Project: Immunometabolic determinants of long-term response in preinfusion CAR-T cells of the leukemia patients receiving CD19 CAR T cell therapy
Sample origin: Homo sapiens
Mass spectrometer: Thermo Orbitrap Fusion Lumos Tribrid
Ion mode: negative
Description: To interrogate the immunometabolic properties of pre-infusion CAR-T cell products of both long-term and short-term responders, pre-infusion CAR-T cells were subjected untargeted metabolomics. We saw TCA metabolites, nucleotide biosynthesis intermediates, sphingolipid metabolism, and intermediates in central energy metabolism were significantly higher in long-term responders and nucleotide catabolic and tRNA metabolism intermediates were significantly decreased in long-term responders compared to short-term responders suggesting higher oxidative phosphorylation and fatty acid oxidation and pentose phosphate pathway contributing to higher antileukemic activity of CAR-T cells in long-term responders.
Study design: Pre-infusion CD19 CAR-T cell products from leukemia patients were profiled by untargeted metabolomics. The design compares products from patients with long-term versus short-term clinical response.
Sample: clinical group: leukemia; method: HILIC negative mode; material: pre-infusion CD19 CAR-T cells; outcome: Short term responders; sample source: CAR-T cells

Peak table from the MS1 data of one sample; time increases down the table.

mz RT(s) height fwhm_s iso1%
142.041 413 7.6e4 216 -
146.046 413 4.0e4 7 -
129.056 413 1.9e5 22 -
101.024 413 1.9e5 19 -
104.010 413 1.6e5 3 -
92.025 413 1.1e5 187 -
99.009 413 9.8e4 29 -
288.909 413 8.1e4 13 -
234.922 413 7.7e4 16 -
370.869 413 6.7e4 8 -
105.016 413 6.1e4 3 -
244.036 413 5.0e4 12 -
118.023 413 4.5e4 11 -
286.951 413 3.0e4 14 -
142.087 413 2.9e4 13 -
287.912 413 2.8e4 12 -
156.001 413 2.7e4 18 -
132.030 413 2.6e4 7 -
254.961 414 2.3e5 15 -
317.065 414 2.1e5 3 -
286.912 414 2.0e5 13 -
292.892 414 1.8e5 15 -
314.928 414 1.8e5 4 19
233.924 414 1.1e5 16 -
310.902 414 1.1e5 15 -
344.084 414 7.7e4 4 -
336.910 414 6.8e4 3 -
181.966 414 6.0e4 2 -
319.062 414 5.9e4 3 -
209.934 414 5.8e4 13 -
333.074 414 5.3e4 2 -
334.938 414 5.2e4 4 -
278.997 414 4.6e4 5 -
254.906 414 4.5e4 4 -
396.931 414 4.4e4 3 -
374.894 414 4.4e4 3 -
338.964 414 4.2e4 4 -
293.891 414 3.7e4 15 -
257.960 414 2.9e4 5 -
314.873 414 2.7e4 3 -
294.888 414 2.6e4 14 -
215.033 415 3.1e5 4 -
79.957 415 1.9e5 3 -
121.030 415 1.8e5 80 -
217.030 415 1.0e5 3 -
276.943 415 9.3e4 12 -
242.052 415 7.6e4 3 -
336.964 415 5.9e4 10 -
223.050 415 5.2e4 3 -
176.929 415 3.0e4 16 -
208.985 415 2.4e5 3 -
237.091 415 1.9e5 5 -
358.946 415 1.5e5 5 -
114.056 415 1.2e5 3 -
288.013 415 1.1e5 3 -
440.949 415 1.1e5 2 -
197.964 415 7.0e4 2 -
194.940 415 5.0e4 16 -
242.176 415 3.2e4 15 -
257.015 415 2.7e4 4 -
194.989 416 2.9e5 4 -
452.020 416 1.2e5 2 -
616.026 416 6.9e4 2 -
76.970 416 6.7e4 18 -
105.019 416 5.5e4 4 -
120.017 416 4.8e4 3 -
341.109 416 9.7e4 4 -
534.023 416 8.8e4 2 -
452.135 416 6.3e4 3 -
70.339 419 2.1e5 2 -
171.027 419 1.7e5 3 -
528.985 419 1.5e5 8 -
282.975 419 2.7e5 8 -
446.982 419 2.6e5 5 -
96.758 419 2.2e5 6 -
170.007 419 1.8e5 7 -
73.654 419 1.6e5 3 -
82.003 420 2.7e5 7 -
690.996 420 2.1e5 5 -
124.002 420 2.8e5 7 -
756.042 420 2.7e5 6 -
76.257 420 2.5e5 6 -
79.451 420 2.0e5 5 -
96.756 420 1.7e5 6 -
610.989 420 1.2e5 6 -
70.338 421 2.9e5 5 -
76.256 421 2.1e5 7 -
117.258 421 1.7e5 6 -
73.655 421 1.6e5 3 -
797.545 422 2.0e5 8 -
305.049 422 2.8e5 7 -
140.593 422 2.0e5 7 -
374.014 422 1.7e5 8 -
636.044 422 1.4e5 7 -
140.788 423 2.3e5 2 -
141.443 423 1.7e5 9 -
171.027 423 1.5e5 3 -
141.034 423 2.8e5 8 -
154.947 423 1.7e5 3 -
79.451 423 1.2e5 3 -
232.925 424 2.5e5 3 -
201.682 425 2.0e5 3 -
91.030 425 1.5e5 11 -
279.376 425 6.4e4 6 -
95.025 426 1.3e5 10 -
232.975 426 6.0e4 12 -
125.125 426 4.2e4 21 -
763.985 427 5.4e4 5 -
554.007 427 3.1e4 5 -
221.004 427 2.4e5 3 -
199.022 427 1.5e5 5 -
303.007 427 1.2e5 5 -
374.044 427 4.7e4 4 -
112.999 428 2.8e5 3 -
197.093 428 5.3e4 6 -
210.038 428 2.1e5 7 -
165.075 428 1.1e5 105 -
358.995 428 5.7e4 7 -
456.048 428 4.5e4 4 -
440.998 428 4.5e4 5 -
111.020 429 2.9e5 14 -
94.981 429 1.8e5 9 -
202.475 429 1.3e5 8 -
202.049 429 1.1e5 6 -
303.034 429 9.5e4 5 -
201.021 429 8.2e4 6 -
141.005 429 6.0e4 4 -
341.109 429 4.7e4 8 -
202.131 429 3.8e4 6 -
303.069 429 3.5e4 5 -
154.996 430 4.4e4 15 -
186.077 430 3.5e4 8 -
140.035 430 2.9e4 3 -
225.029 430 2.9e5 3 -
112.999 430 2.6e5 3 -
115.040 430 2.0e5 3 -
307.032 430 1.7e5 2 -
323.044 430 1.2e5 4 -
73.029 430 1.2e5 8 -
222.030 430 8.5e4 8 -
77.055 430 7.4e4 5 -
155.071 430 4.6e4 12 -
124.004 430 2.8e4 29 -
280.997 431 8.2e4 5 -
79.957 431 3.4e4 3 -
276.991 431 6.0e4 8 -
201.352 431 5.8e4 7 -
239.071 431 5.4e4 3 -
299.007 431 2.8e4 3 -
126.056 431 2.7e4 9 -
111.020 432 2.7e5 3 -
94.981 432 2.2e5 9 -
202.058 432 1.7e5 5 -
191.108 432 3.9e4 12 -
140.788 432 2.9e4 6 -
120.017 432 6.9e4 12 -
648.111 432 2.9e4 8 -
729.111 433 7.8e4 8 27
565.104 434 2.2e5 8 17
266.082 434 5.2e4 6 -
373.066 434 4.4e4 7 -
89.814 434 3.7e4 6 -
305.079 434 3.2e4 8 -
255.056 434 2.5e5 3 -
87.009 434 1.4e5 2 -
72.993 434 1.4e5 8 -
337.059 434 1.3e5 3 -
419.062 434 8.6e4 3 -
501.065 434 5.7e4 3 -
106.078 434 5.1e4 4 -
583.069 434 4.3e4 3 -
150.067 434 4.2e4 4 -
307.028 434 4.0e4 9 -
647.108 435 1.2e5 8 -
604.956 435 5.1e4 13 -
141.006 435 4.3e4 2 -
88.067 435 3.4e4 5 -
202.061 435 2.3e5 11 -
156.991 435 7.3e4 51 -
158.939 435 6.0e4 25 -
178.291 435 5.5e4 7 -
267.065 435 4.7e4 17 -
116.972 436 1.8e5 2 -
197.964 436 7.9e4 12 -
99.009 436 7.4e4 27 -
377.100 436 3.0e4 7 -
144.992 436 3.0e4 157 -
116.025 437 1.8e5 4 -
91.030 437 1.3e5 2 -
522.952 437 9.4e4 13 19
139.001 437 6.6e4 4 -
279.010 437 4.9e4 5 -
237.000 437 4.4e4 10 -
321.018 437 2.8e4 4 -
112.999 437 2.8e5 31 -
88.004 437 2.4e5 21 -
115.040 437 2.0e5 9 9
249.061 438 5.0e4 6 -
178.294 438 4.9e4 7 -
331.065 438 3.0e4 6 -
